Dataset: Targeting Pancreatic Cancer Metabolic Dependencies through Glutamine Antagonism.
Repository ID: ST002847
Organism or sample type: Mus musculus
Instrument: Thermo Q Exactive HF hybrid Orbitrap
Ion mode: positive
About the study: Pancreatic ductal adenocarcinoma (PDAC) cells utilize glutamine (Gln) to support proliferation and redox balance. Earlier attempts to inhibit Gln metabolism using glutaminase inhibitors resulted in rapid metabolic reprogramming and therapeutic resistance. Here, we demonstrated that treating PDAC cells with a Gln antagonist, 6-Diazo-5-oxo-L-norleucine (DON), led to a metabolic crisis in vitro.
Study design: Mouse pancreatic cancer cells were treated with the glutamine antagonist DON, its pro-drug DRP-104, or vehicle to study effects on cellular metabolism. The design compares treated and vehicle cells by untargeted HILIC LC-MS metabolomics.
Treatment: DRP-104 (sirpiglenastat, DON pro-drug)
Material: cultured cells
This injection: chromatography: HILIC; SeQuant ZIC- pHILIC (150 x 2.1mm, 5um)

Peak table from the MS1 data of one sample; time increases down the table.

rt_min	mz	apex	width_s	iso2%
9.70	146.1652	4.3e4	19	-
9.70	194.1174	3.7e4	22	-
9.70	339.6205	3.5e4	13	-
9.72	252.0481	8.7e4	19	-
9.72	261.0534	5.8e4	13	-
9.72	748.6186	5.1e4	27	-
9.72	248.1236	4.9e4	20	-
9.72	137.0597	3.3e4	5	-
9.74	174.0332	9.4e4	24	-
9.74	160.1332	8.2e4	15	-
9.74	198.0893	5.8e4	13	-
9.76	105.9539	6.8e4	62	-
9.76	212.0336	5.9e4	14	-
9.76	144.0656	5.3e4	46	-
9.76	128.0709	4.0e4	6	-
9.78	247.1286	1.8e5	15	-
9.78	243.1083	4.9e4	18	-
9.80	130.1866	1.6e5	7	-
9.80	178.0402	8.4e4	20	-
9.80	130.1440	3.3e4	9	-
9.82	77.9895	9.8e4	28	-
9.82	199.6234	9.4e4	18	-
9.82	582.1991	4.4e4	14	-
9.82	150.0774	4.1e4	26	-
9.82	207.0972	3.4e4	33	-
9.82	212.1272	3.2e4	17	-
9.85	130.1320	1.6e5	9	-
9.85	88.0762	1.1e5	13	-
9.85	252.0486	9.2e4	35	-
9.85	402.1428	4.1e4	18	-
9.85	206.0245	3.9e4	12	-
9.85	233.0628	3.4e4	12	-
9.87	371.1119	1.0e5	14	-
9.87	77.9872	7.8e4	12	-
9.87	121.8723	5.6e4	8	-
9.87	156.0767	5.3e4	8	-
9.87	244.0786	4.9e4	25	-
9.87	160.1807	3.4e4	44	-
9.89	204.0868	9.7e4	19	-
9.91	244.1288	2.2e5	13	-
9.91	215.1747	3.7e4	19	-
9.93	136.0617	1.0e5	31	-
9.93	70.0659	7.6e4	8	-
9.93	78.0104	6.4e4	12	-
9.93	77.9991	5.1e4	17	-
9.93	277.0887	4.2e4	14	-
9.93	166.9750	3.7e4	40	-
9.93	186.0760	3.5e4	27	-
9.93	172.1206	3.3e4	9	-
9.95	128.9537	2.0e5	39	-
9.95	596.2144	1.4e5	14	-
9.95	247.0743	1.1e5	14	-
9.95	386.1313	7.9e4	14	-
9.97	212.0341	6.4e4	24	-
9.97	274.1864	3.4e4	19	-
10.00	212.1480	3.5e4	9	-
10.02	344.0901	1.3e5	13	-
10.02	405.1983	6.0e4	63	-
10.02	597.2180	4.1e4	13	-
10.02	96.0642	4.0e4	68	-
10.04	212.1497	1.5e5	17	-
10.04	103.9558	1.2e5	38	-
10.04	269.0390	9.2e4	12	-
10.04	193.0947	7.9e4	49	-
10.04	190.1075	4.6e4	44	-
10.04	234.1423	3.8e4	33	-
10.04	291.0207	3.3e4	10	-
10.06	247.0574	1.9e5	12	-
10.06	180.0867	3.5e4	16	-
10.06	219.0266	3.3e4	21	-
10.08	78.0112	6.3e4	9	-
10.08	210.0176	6.0e4	13	-
10.08	421.1034	3.4e4	14	-
10.10	74.0244	1.1e5	12	-
10.10	102.0553	7.9e4	14	-
10.10	194.1176	4.1e4	66	-
10.13	75.0270	8.2e4	12	-
10.15	88.0762	1.2e5	17	-
10.15	172.0670	8.0e4	12	-
10.15	377.1399	4.6e4	14	-
10.15	270.1191	4.5e4	19	-
10.15	77.9994	4.5e4	23	-
10.15	246.1809	3.3e4	18	-
10.17	145.9855	1.7e5	51	-
10.17	164.9947	9.3e4	12	-
10.17	348.0692	7.5e4	14	-
10.17	617.2176	6.4e4	16	-
10.17	204.0089	6.0e4	13	-
10.17	229.1912	5.2e4	23	-
10.17	222.0972	4.2e4	16	-
10.17	399.1217	3.5e4	13	-
10.19	213.0152	1.4e5	12	-
10.19	256.9792	8.9e4	12	-
10.19	234.9970	5.8e4	14	-
10.19	384.1489	4.5e4	19	-
10.19	422.1042	4.4e4	14	-
10.19	109.0813	3.9e4	15	-
10.19	224.1121	3.3e4	13	-
10.21	78.0115	5.6e4	8	-
10.21	199.1805	4.7e4	51	-
